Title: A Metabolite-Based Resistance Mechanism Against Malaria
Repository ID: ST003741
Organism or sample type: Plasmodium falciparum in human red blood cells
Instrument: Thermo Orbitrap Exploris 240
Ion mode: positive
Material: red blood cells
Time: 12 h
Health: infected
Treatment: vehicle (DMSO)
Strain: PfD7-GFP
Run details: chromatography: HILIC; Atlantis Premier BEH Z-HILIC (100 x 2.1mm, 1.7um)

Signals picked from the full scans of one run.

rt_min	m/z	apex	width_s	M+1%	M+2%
16.76	228.1954	4.0e5	167	-	-
16.76	894.7010	3.9e5	15	-	-
16.76	804.2072	3.5e5	9	-	-
16.76	804.3656	3.5e5	10	-	-
16.76	892.6472	3.4e5	8	-	-
16.76	846.2758	3.3e5	13	-	-
16.76	800.7860	3.3e5	8	-	-
16.76	797.8409	3.2e5	4	-	-
16.76	804.1570	2.7e5	6	-	-
16.76	848.5500	2.7e5	8	-	-
16.76	803.9439	2.7e5	6	-	-
16.76	845.5510	2.4e5	6	-	-
16.76	893.8804	2.4e5	6	-	-
16.76	805.7918	2.4e5	14	-	-
16.76	111.0093	2.4e5	8	-	-
16.76	897.5244	2.3e5	5	-	-
16.76	889.3493	2.0e5	8	-	-
16.76	806.3134	1.6e5	6	-	-
16.78	798.5789	5.5e5	17	-	-
16.78	758.6004	4.9e5	9	-	-
16.78	895.9940	4.2e5	10	-	-
16.78	893.7028	3.6e5	9	-	-
16.78	894.8208	3.3e5	5	-	-
16.78	845.3324	3.2e5	6	-	-
16.78	756.3490	3.1e5	24	-	-
16.78	839.2189	2.8e5	9	-	-
16.79	805.6338	4.1e5	6	-	-
16.79	894.7626	4.1e5	14	-	-
16.79	887.3498	3.4e5	22	-	-
16.79	756.4002	3.1e5	25	-	-
16.79	805.4754	2.9e5	25	-	-
16.79	846.1071	2.6e5	25	96	-
16.79	888.4093	2.6e5	7	-	-
16.79	847.9969	2.2e5	8	77	-
16.79	756.3004	2.1e5	7	-	-
16.79	890.2346	1.9e5	11	-	-
16.81	758.6499	4.0e5	11	-	-
16.81	794.7890	3.5e5	11	-	-
16.81	888.1146	3.4e5	6	56	-
16.81	799.8927	2.5e5	37	-	-
16.81	760.5992	2.2e5	6	-	-
16.81	797.6834	2.2e5	14	-	-
16.81	887.1756	2.1e5	8	-	-
16.81	756.7005	1.7e5	10	-	-
16.82	800.4193	4.7e5	15	-	-
16.82	795.7893	3.4e5	6	-	-
16.82	885.5772	3.2e5	8	-	-
16.82	803.2625	2.4e5	6	-	-
16.82	895.6410	2.0e5	7	-	-
16.82	170.1172	1.8e5	42	-	-
16.82	896.2903	1.8e5	14	-	-
16.82	845.6606	1.6e5	6	-	-
16.82	895.1714	1.4e5	5	-	-
16.84	794.6839	4.5e5	16	-	-
16.84	798.6315	4.4e5	30	-	-
16.84	799.6838	4.0e5	10	-	-
16.84	798.6848	3.6e5	27	-	-
16.84	795.0511	3.0e5	34	-	-
16.84	839.7213	2.9e5	12	-	-
16.84	840.7780	2.4e5	37	-	-
16.84	803.3138	2.0e5	8	-	-
16.84	847.0534	1.8e5	7	-	-
16.84	843.2195	1.6e5	20	-	-
16.84	793.9442	1.4e5	8	-	-
16.85	796.4735	4.2e5	10	-	-
16.85	843.1639	2.6e5	7	-	-
16.85	847.7183	2.4e5	6	-	-
16.85	793.8923	2.4e5	9	-	-
16.85	795.9989	2.3e5	10	-	-
16.85	840.0539	1.9e5	8	-	-
16.87	887.9973	3.4e5	32	-	-
16.87	844.7748	3.3e5	34	-	-
16.87	840.8889	2.9e5	11	-	-
16.87	837.0540	1.8e5	7	140	-
16.89	843.1108	2.9e5	16	-	-
16.89	846.9429	2.6e5	6	-	-
16.89	798.7369	2.2e5	8	-	-
16.89	894.3483	2.2e5	7	-	-
16.89	779.7002	1.7e5	8	-	-
16.90	757.6514	3.5e5	7	-	-
16.90	838.6093	3.1e5	23	-	-
16.90	758.0982	2.6e5	8	-	-
16.90	795.3675	2.6e5	10	-	-
16.90	756.9516	2.3e5	7	-	-
16.90	803.3658	1.7e5	8	-	-
16.90	885.9088	1.7e5	8	-	-
16.90	888.6436	1.2e5	6	-	-
16.92	887.4664	2.4e5	13	-	-
16.92	858.3937	1.9e5	13	-	-
16.92	892.5866	1.8e5	19	-	-
16.92	885.8532	1.8e5	9	-	-
16.92	894.8199	1.7e5	7	-	-
16.92	836.1045	1.4e5	4	-	-
16.93	843.3871	4.5e5	34	-	-
16.93	837.9405	3.9e5	7	60	-
16.93	779.6086	3.2e5	13	-	-
16.93	756.6503	2.4e5	9	-	-
16.93	837.2742	1.6e5	7	-	-
16.93	793.1580	1.3e5	6	-	-
16.95	721.4307	4.1e5	12	-	-
